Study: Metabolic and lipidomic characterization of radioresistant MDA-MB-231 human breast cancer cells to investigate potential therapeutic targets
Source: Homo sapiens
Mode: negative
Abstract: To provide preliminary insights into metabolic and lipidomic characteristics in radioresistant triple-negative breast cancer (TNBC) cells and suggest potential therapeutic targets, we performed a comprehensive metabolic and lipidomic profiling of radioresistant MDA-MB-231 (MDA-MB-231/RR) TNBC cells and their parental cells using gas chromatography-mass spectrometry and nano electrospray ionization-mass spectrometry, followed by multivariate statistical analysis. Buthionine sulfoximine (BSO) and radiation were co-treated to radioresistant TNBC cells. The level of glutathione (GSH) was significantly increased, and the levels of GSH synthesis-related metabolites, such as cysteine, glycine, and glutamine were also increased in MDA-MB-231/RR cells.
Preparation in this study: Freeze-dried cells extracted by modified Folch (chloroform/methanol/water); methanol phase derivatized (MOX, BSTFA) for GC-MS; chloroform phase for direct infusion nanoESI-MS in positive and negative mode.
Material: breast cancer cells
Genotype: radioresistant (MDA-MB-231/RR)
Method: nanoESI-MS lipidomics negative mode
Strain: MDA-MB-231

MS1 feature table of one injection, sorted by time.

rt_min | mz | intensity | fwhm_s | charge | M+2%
1.68 | 1057.1 | 3.4e3 | 1 | - | -
1.68 | 612.9 | 4.7e3 | 8 | - | -
1.68 | 588.3 | 4.2e3 | 4 | - | -
1.68 | 606.5 | 4.0e3 | 3 | - | -
1.68 | 1061.2 | 2.9e3 | 3 | 1 | -
1.68 | 861.7 | 2.9e3 | 1 | - | -
1.68 | 634.0 | 2.9e3 | 8 | - | -
1.68 | 658.2 | 2.8e3 | 4 | - | -
1.68 | 1014.4 | 2.7e3 | 2 | - | -
1.69 | 748.6 | 6.6e3 | 5 | - | -
1.69 | 632.4 | 4.4e3 | 7 | - | -
1.69 | 805.4 | 3.3e3 | 3 | - | -
1.69 | 773.9 | 3.0e3 | 4 | - | -
1.69 | 765.6 | 2.9e3 | 3 | - | -
1.69 | 761.4 | 6.5e3 | 8 | - | -
1.69 | 758.1 | 4.4e3 | 2 | - | -
1.69 | 510.3 | 3.1e3 | 6 | - | -
1.69 | 1058.5 | 2.8e3 | 6 | - | -
1.69 | 887.6 | 6.1e3 | 5 | - | -
1.69 | 613.8 | 5.0e3 | 3 | - | -
1.69 | 538.3 | 4.9e3 | 2 | - | -
1.69 | 597.8 | 4.2e3 | 4 | - | -
1.69 | 721.6 | 4.2e3 | 7 | - | -
1.69 | 861.5 | 4.1e3 | 5 | - | -
1.69 | 588.4 | 3.7e3 | 1 | - | -
1.69 | 844.6 | 3.1e3 | 1 | - | -
1.69 | 1067.7 | 2.9e3 | 1 | - | -
1.69 | 718.6 | 6.7e3 | 4 | - | -
1.69 | 761.3 | 5.7e3 | 9 | - | -
1.69 | 759.4 | 5.6e3 | 6 | - | -
1.69 | 609.9 | 5.3e3 | 1 | - | -
1.69 | 864.7 | 3.5e3 | 3 | - | -
1.69 | 618.0 | 3.2e3 | 4 | - | -
1.69 | 618.3 | 3.1e3 | 3 | - | -
1.69 | 1062.9 | 3.0e3 | 18 | - | -
1.69 | 819.5 | 4.9e3 | 5 | - | -
1.69 | 886.9 | 4.6e3 | 2 | - | -
1.69 | 579.3 | 4.1e3 | 6 | - | -
1.69 | 817.9 | 2.9e3 | 3 | - | -
1.69 | 1086.6 | 2.8e3 | 4 | - | -
1.70 | 595.8 | 6.3e3 | 1 | - | -
1.70 | 539.3 | 5.4e3 | 5 | - | -
1.70 | 509.1 | 5.0e3 | 4 | - | -
1.70 | 809.7 | 3.3e3 | 1 | - | -
1.70 | 556.2 | 2.7e3 | 10 | - | -
1.70 | 608.6 | 5.3e3 | 2 | - | -
1.70 | 587.9 | 4.9e3 | 8 | - | -
1.70 | 617.1 | 4.2e3 | 9 | - | -
1.70 | 633.0 | 4.0e3 | 12 | - | -
1.70 | 836.5 | 3.8e3 | 6 | - | -
1.70 | 550.2 | 5.2e3 | 7 | - | -
1.70 | 1041.5 | 3.3e3 | 7 | - | -
1.70 | 744.8 | 3.1e3 | 3 | - | -
1.70 | 1069.3 | 2.9e3 | 4 | 1 | -
1.70 | 1013.5 | 2.7e3 | 2 | - | -
1.70 | 818.5 | 6.0e3 | 7 | - | -
1.70 | 560.7 | 4.6e3 | 1 | - | -
1.70 | 749.6 | 4.0e3 | 5 | - | -
1.70 | 1066.5 | 3.7e3 | 18 | - | -
1.70 | 773.6 | 3.7e3 | 5 | 1 | -
1.70 | 722.6 | 3.5e3 | 5 | - | -
1.70 | 551.3 | 3.2e3 | 2 | - | -
1.70 | 844.5 | 3.1e3 | 7 | - | -
1.70 | 716.5 | 3.1e3 | 3 | - | -
1.70 | 889.7 | 2.8e3 | 2 | - | -
1.70 | 580.2 | 5.9e3 | 6 | - | -
1.70 | 587.9 | 5.8e3 | 6 | - | -
1.70 | 606.9 | 5.8e3 | 13 | - | -
1.70 | 816.6 | 3.4e3 | 4 | - | -
1.70 | 599.6 | 3.3e3 | 3 | - | -
1.70 | 512.1 | 3.1e3 | 9 | - | -
1.70 | 1065.0 | 3.0e3 | 5 | - | -
1.70 | 484.2 | 2.8e3 | 5 | - | -
1.70 | 871.5 | 2.8e3 | 6 | - | -
1.71 | 632.4 | 2.9e3 | 1 | - | -
1.71 | 1040.3 | 4.3e3 | 2 | - | -
1.71 | 810.5 | 4.0e3 | 4 | - | -
1.71 | 832.8 | 3.7e3 | 3 | - | -
1.71 | 557.9 | 3.3e3 | 3 | - | -
1.71 | 550.4 | 3.1e3 | 2 | - | -
1.71 | 742.7 | 2.9e3 | 4 | - | -
1.71 | 626.4 | 2.7e3 | 1 | - | -
1.71 | 594.9 | 5.9e3 | 2 | - | -
1.71 | 577.9 | 5.5e3 | 2 | - | -
1.71 | 766.4 | 5.1e3 | 4 | 1 | -
1.71 | 617.5 | 2.9e3 | 4 | - | -
1.71 | 610.8 | 6.2e3 | 3 | - | -
1.71 | 613.1 | 5.0e3 | 12 | - | -
1.71 | 600.2 | 3.9e3 | 7 | - | -
1.71 | 805.6 | 3.6e3 | 6 | - | -
1.71 | 764.6 | 3.1e3 | 3 | - | -
1.71 | 604.8 | 2.9e3 | 8 | - | -
1.72 | 759.6 | 6.0e3 | 7 | - | -
1.72 | 540.1 | 4.1e3 | 6 | - | -
1.72 | 598.5 | 3.6e3 | 2 | - | -
1.72 | 1087.9 | 3.1e3 | 12 | - | -
1.72 | 720.5 | 3.0e3 | 7 | - | -
1.72 | 511.1 | 5.0e3 | 13 | - | -
1.72 | 807.2 | 4.8e3 | 1 | - | -
1.72 | 600.0 | 4.7e3 | 8 | - | -
